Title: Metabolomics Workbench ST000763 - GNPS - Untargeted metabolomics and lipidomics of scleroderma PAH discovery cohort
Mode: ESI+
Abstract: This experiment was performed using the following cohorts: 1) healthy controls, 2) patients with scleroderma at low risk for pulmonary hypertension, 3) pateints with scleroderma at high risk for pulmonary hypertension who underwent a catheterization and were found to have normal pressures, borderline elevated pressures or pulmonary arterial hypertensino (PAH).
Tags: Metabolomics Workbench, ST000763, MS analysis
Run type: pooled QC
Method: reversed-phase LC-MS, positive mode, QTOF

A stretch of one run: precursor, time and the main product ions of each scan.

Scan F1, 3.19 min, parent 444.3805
59.0631 : 50%
100.1133 : 10%
309.2094 : 2%
310.2132 : 6%
323.2226 : 4%
324.2292 : 11%
384.2496 : 3%
444.3798 : 100%

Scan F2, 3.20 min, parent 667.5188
282.2139 : 1%
309.2102 : 18%
323.2225 : 16%
383.2425 : 3%
413.2731 : 1%
607.4949 : 13%
667.5145 : 100%

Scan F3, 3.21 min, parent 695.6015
350.3054 : 9%
351.3062 : 100%
580.5358 : 14%
635.4493 : 8%
695.5968 : 46%

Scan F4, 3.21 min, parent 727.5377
309.2122 : 10%
323.2262 : 6%
383.2460 : 7%
443.2682 : 15%
607.4923 : 11%
667.5178 : 100%
727.5450 : 12%

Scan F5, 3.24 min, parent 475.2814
88.0781 : 4%
88.1136 : 19%
89.0767 : 3%
89.1090 : 2%
89.1170 : 7%
90.0675 : 3%
90.1147 : 2%
100.1148 : 1%
148.9998 : 3%
228.2057 : 2%
251.0419 : 2%
295.1946 : 3%
307.1240 : 3%
327.2847 : 11%
363.1702 : 10%
392.1950 : 5%
414.9537 : 6%
415.2570 : 2%
415.2815 : 3%
475.2794 : 100%

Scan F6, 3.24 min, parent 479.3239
59.0629 : 20%
88.0759 : 4%
88.1134 : 100%
89.1157 : 25%
176.0709 : 5%
415.3719 : 4%
443.3690 : 11%
461.3868 : 23%
479.3242 : 85%

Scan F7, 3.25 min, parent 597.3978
165.0906 : 100%
205.1263 : 5%
219.1727 : 4%
281.2506 : 7%
301.2124 : 7%
317.2068 : 6%
317.2683 : 8%
319.2252 : 14%
419.3382 : 5%
429.3752 : 65%
526.4716 : 8%
544.4875 : 14%
561.5016 : 11%
562.4868 : 63%
579.4948 : 14%
580.4996 : 28%

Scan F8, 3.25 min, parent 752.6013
184.0721 : 37%
221.1723 : 39%
249.1676 : 6%
250.1652 : 7%
250.1794 : 33%
266.1653 : 27%
295.1716 : 6%
362.2978 : 17%
391.2829 : 5%
408.3132 : 100%
752.5957 : 58%

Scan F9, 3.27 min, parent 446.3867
59.0634 : 19%
60.0653 : 7%
60.0848 : 3%
61.0888 : 1%
88.1111 : 1%
100.1104 : 1%
111.1144 : 1%
133.1040 : 1%
165.0922 : 4%
177.0876 : 1%
181.1589 : 1%
203.1082 : 1%
223.0689 : 1%
245.2280 : 2%
263.2286 : 2%
273.2565 : 1%
281.2460 : 3%
297.0758 : 2%
299.2594 : 1%
320.2338 : 1%
363.1835 : 1%
363.2166 : 3%
386.3196 : 2%
393.3477 : 4%
411.3692 : 3%
428.3553 : 3%
429.2705 : 2%
429.3293 : 1%
429.3690 : 6%
430.0900 : 1%
437.3103 : 1%
446.3857 : 100%

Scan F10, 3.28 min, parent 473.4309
88.0764 : 10%
88.1131 : 89%
413.2675 : 8%
473.4305 : 100%

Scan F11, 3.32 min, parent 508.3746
88.0769 : 7%
88.1130 : 77%
100.1136 : 3%
118.1222 : 5%
407.2154 : 4%
431.0840 : 4%
508.3754 : 100%

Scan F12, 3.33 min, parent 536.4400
59.0626 : 4%
281.0508 : 3%
419.3560 : 4%
442.3707 : 6%
460.3766 : 22%
478.3888 : 76%
519.4402 : 3%
536.4423 : 100%

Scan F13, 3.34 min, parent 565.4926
88.1129 : 11%
442.3741 : 5%
460.3790 : 20%
478.3886 : 100%
565.4937 : 71%

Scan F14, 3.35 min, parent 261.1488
88.1146 : 5%
98.9763 : 100%
99.0137 : 4%
99.9768 : 19%
140.0036 : 23%
141.0001 : 4%
141.0069 : 15%
141.0397 : 8%
158.0107 : 12%
158.9987 : 22%
159.0298 : 19%
159.9988 : 7%
160.0335 : 14%
200.0649 : 11%
201.0624 : 8%
219.1167 : 13%
220.0715 : 6%
220.0951 : 8%
244.1286 : 11%

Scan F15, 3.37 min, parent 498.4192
177.0908 : 10%
399.3622 : 6%
403.3558 : 5%
417.3693 : 6%
427.3564 : 8%
445.3665 : 41%
463.3772 : 100%
481.3889 : 5%
498.4233 : 6%

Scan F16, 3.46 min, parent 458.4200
88.0753 : 5%
88.1130 : 93%
281.0534 : 23%
294.1025 : 6%
315.1880 : 4%
375.2062 : 5%
391.3278 : 8%
395.3830 : 5%
395.4016 : 5%
397.2830 : 8%
398.2990 : 39%
399.2575 : 6%
409.3321 : 5%
423.3600 : 5%
423.3803 : 7%
441.1351 : 7%
441.3259 : 4%
441.3523 : 10%
458.4195 : 100%

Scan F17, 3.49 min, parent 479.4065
88.0767 : 4%
88.1133 : 100%
89.1163 : 23%

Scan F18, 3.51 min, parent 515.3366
125.1074 : 3%
231.1007 : 2%
318.3245 : 3%
335.3331 : 2%
336.3331 : 5%
353.3393 : 1%
354.3413 : 3%
413.2677 : 2%
414.2686 : 3%
418.3745 : 4%
420.3568 : 2%
453.3324 : 16%
455.3118 : 2%
471.3437 : 32%
480.3775 : 6%
483.3059 : 1%
497.4291 : 3%
498.3396 : 1%
515.3354 : 100%

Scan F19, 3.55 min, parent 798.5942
149.0227 : 17%
167.0344 : 7%
279.1594 : 8%
391.2836 : 100%
780.5547 : 5%

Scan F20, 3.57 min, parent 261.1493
88.1126 : 13%
98.9750 : 100%
99.9752 : 12%
139.9982 : 9%
140.0048 : 12%
141.0061 : 32%
141.0433 : 11%
158.9960 : 4%
159.0328 : 18%
160.0005 : 24%
160.0352 : 11%
178.0677 : 9%
200.0638 : 22%
201.0262 : 15%
201.0567 : 19%
201.0668 : 5%
220.0789 : 18%

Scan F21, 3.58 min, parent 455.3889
59.0629 : 11%
302.1531 : 7%
413.2663 : 10%
414.2714 : 100%
438.3580 : 8%

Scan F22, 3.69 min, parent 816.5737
184.0729 : 12%
676.4581 : 1%
716.4813 : 1%
798.5593 : 16%
816.5716 : 100%

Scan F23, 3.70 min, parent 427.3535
59.0584 : 6%
59.0639 : 8%
83.0878 : 13%
88.1145 : 32%
100.1124 : 25%
109.1023 : 8%
149.0215 : 13%
165.0903 : 46%
177.0862 : 10%
184.0740 : 5%
217.1201 : 27%
339.2979 : 20%
340.1928 : 20%
392.3653 : 100%
409.3491 : 15%
410.3544 : 66%

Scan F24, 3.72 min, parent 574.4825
277.2168 : 20%
279.2300 : 16%
333.2700 : 6%
373.3070 : 5%
451.3496 : 5%
475.3851 : 4%
521.4308 : 11%
539.4502 : 10%
557.4574 : 100%

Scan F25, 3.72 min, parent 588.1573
135.0622 : 32%
197.0754 : 6%
326.9633 : 54%
341.0294 : 5%
386.9956 : 7%
388.9791 : 7%
403.0340 : 20%
415.0357 : 57%
465.0600 : 9%
476.9879 : 4%
477.0534 : 100%
481.0770 : 21%
493.0789 : 36%
553.0652 : 5%
553.1260 : 23%
571.1247 : 14%
588.1488 : 46%

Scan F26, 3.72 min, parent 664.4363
88.0730 : 6%
88.1087 : 6%
88.1187 : 21%
161.1318 : 35%
184.0684 : 12%
301.1413 : 32%
329.1371 : 4%
347.1395 : 4%
391.2982 : 14%
538.3992 : 21%
553.0447 : 11%
579.4766 : 5%
601.4035 : 8%
601.4313 : 25%
602.4257 : 17%
604.3619 : 28%
604.4348 : 17%
629.4053 : 51%
664.4338 : 100%

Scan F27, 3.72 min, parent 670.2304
100.1115 : 100%
280.0950 : 16%
485.3488 : 14%
555.3938 : 15%
608.3448 : 32%
635.1619 : 49%

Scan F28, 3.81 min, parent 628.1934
207.0327 : 8%
223.0645 : 32%
241.0741 : 4%
267.0002 : 22%
281.0525 : 23%
297.0836 : 10%
341.0193 : 21%
355.0711 : 96%
371.1023 : 100%
429.0904 : 19%
445.1212 : 33%
593.1588 : 11%
611.1680 : 8%
628.1949 : 51%

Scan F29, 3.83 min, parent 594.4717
83.0872 : 2%
100.1130 : 12%
263.2399 : 2%
277.2167 : 2%
279.2311 : 21%
356.0760 : 2%
371.1054 : 2%
445.3665 : 1%
477.3981 : 13%
487.0472 : 3%
523.4594 : 3%
541.4524 : 6%
559.4666 : 29%
577.4563 : 1%
577.4857 : 14%
594.4733 : 100%

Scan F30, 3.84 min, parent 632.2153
209.0289 : 7%
223.0629 : 17%
224.0643 : 13%
225.0626 : 24%
266.9996 : 8%
267.9980 : 7%
268.9974 : 20%
269.9965 : 5%
270.9958 : 8%
281.0509 : 7%
282.0502 : 7%
283.0488 : 18%
284.0489 : 7%
285.0473 : 8%
299.0804 : 8%
343.0159 : 16%
344.0162 : 8%
345.0155 : 13%
355.0698 : 19%
356.0721 : 20%
357.0687 : 91%
358.0691 : 40%
359.0635 : 68%
371.1007 : 18%
372.1034 : 23%
373.0995 : 100%
374.0993 : 42%
375.0966 : 74%
431.0850 : 11%
432.0873 : 6%
433.0841 : 16%
447.1176 : 21%
448.1177 : 14%
449.1173 : 31%
597.1553 : 21%
615.1627 : 15%

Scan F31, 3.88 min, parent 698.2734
88.0766 : 27%
88.1131 : 100%
521.1370 : 9%
594.1691 : 16%
635.3786 : 4%
638.1591 : 72%
638.3599 : 5%
654.3838 : 4%

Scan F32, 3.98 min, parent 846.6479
149.0227 : 11%
184.0723 : 10%
279.1587 : 5%
315.3052 : 6%
333.3140 : 14%
351.3264 : 32%
361.3078 : 7%
391.2856 : 62%
395.3535 : 4%
421.3291 : 5%
439.3400 : 100%
456.3682 : 98%
828.5512 : 21%
846.6404 : 51%

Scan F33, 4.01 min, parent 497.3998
59.0625 : 15%
84.0825 : 2%
88.1126 : 6%
153.0593 : 1%
184.0699 : 4%
336.2626 : 2%
414.2784 : 8%
420.3571 : 2%
453.2563 : 2%
462.3855 : 7%
462.4064 : 11%
480.3702 : 7%
480.3876 : 7%
480.4201 : 5%
497.3953 : 100%

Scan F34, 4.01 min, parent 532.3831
85.0699 : 2%
85.1033 : 3%
129.0544 : 2%
135.1144 : 2%
139.1111 : 1%
149.1339 : 3%
163.1534 : 2%
167.1410 : 4%
181.1607 : 2%
195.1757 : 2%
205.1949 : 2%
209.1889 : 2%
227.1980 : 2%
259.1511 : 4%
263.2780 : 2%
289.2878 : 3%
307.2978 : 7%
313.2780 : 5%
315.3171 : 3%
317.2769 : 2%
325.3063 : 3%
325.3211 : 2%
333.3151 : 5%
351.3143 : 2%
353.3079 : 12%
370.3315 : 11%
377.2955 : 2%
395.3131 : 4%
446.3234 : 5%
497.3612 : 5%
497.3847 : 7%
498.3885 : 2%
515.3484 : 7%
515.3649 : 6%
515.3876 : 2%
532.3853 : 100%

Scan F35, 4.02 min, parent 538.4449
59.0638 : 40%
60.0647 : 10%
88.1143 : 9%
100.1127 : 62%
102.1292 : 12%
184.0747 : 5%
207.0337 : 28%
223.0678 : 60%
281.0494 : 100%
283.0496 : 10%
297.0924 : 35%
355.0796 : 25%
397.3643 : 8%
413.2501 : 8%
415.0481 : 29%
431.0720 : 26%
431.0855 : 8%
478.3219 : 8%
479.3796 : 61%
485.4417 : 17%
521.1166 : 50%
521.1719 : 9%

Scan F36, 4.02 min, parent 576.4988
279.2313 : 53%
447.3495 : 4%
523.4522 : 6%
541.4625 : 11%
559.4722 : 100%
576.4954 : 88%

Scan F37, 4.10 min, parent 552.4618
74.0977 : 14%
88.1140 : 2%
100.1141 : 1%
104.1057 : 1%
145.1038 : 1%
177.1307 : 1%
184.0746 : 1%
217.1909 : 1%
335.2639 : 1%
391.3265 : 1%
413.2709 : 1%
419.3500 : 4%
461.3627 : 1%
479.3723 : 10%
492.2701 : 1%
499.4499 : 8%
517.4633 : 18%
534.4675 : 1%
535.4691 : 7%
550.7025 : 2%
552.4595 : 100%

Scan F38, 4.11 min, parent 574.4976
401.4153 : 6%
419.4273 : 28%
437.4359 : 59%
465.4314 : 29%
521.4518 : 13%
539.4606 : 31%
557.4663 : 100%

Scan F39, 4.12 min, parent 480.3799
57.0736 : 1%
71.0888 : 1%
85.1023 : 1%
88.1133 : 15%
89.0596 : 1%
89.1172 : 6%
125.0607 : 1%
151.0768 : 2%
153.0544 : 6%
154.0585 : 2%
165.0921 : 3%
166.0932 : 2%
177.0921 : 1%
179.1058 : 1%
237.1539 : 1%
248.1705 : 1%
251.1660 : 1%
252.1698 : 1%
265.1813 : 1%
266.1833 : 2%
279.1965 : 1%
280.1982 : 3%
293.2141 : 2%
294.2151 : 2%
307.2285 : 2%
308.2311 : 3%
321.2426 : 2%
322.2469 : 3%
336.2607 : 3%
364.2924 : 1%
392.3272 : 4%
419.3540 : 2%
420.3574 : 20%
462.3679 : 12%
463.3783 : 2%
480.3791 : 100%

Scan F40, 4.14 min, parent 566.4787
88.1134 : 32%
369.3521 : 31%
419.3521 : 2%
461.3575 : 2%
479.3726 : 9%
566.4768 : 100%
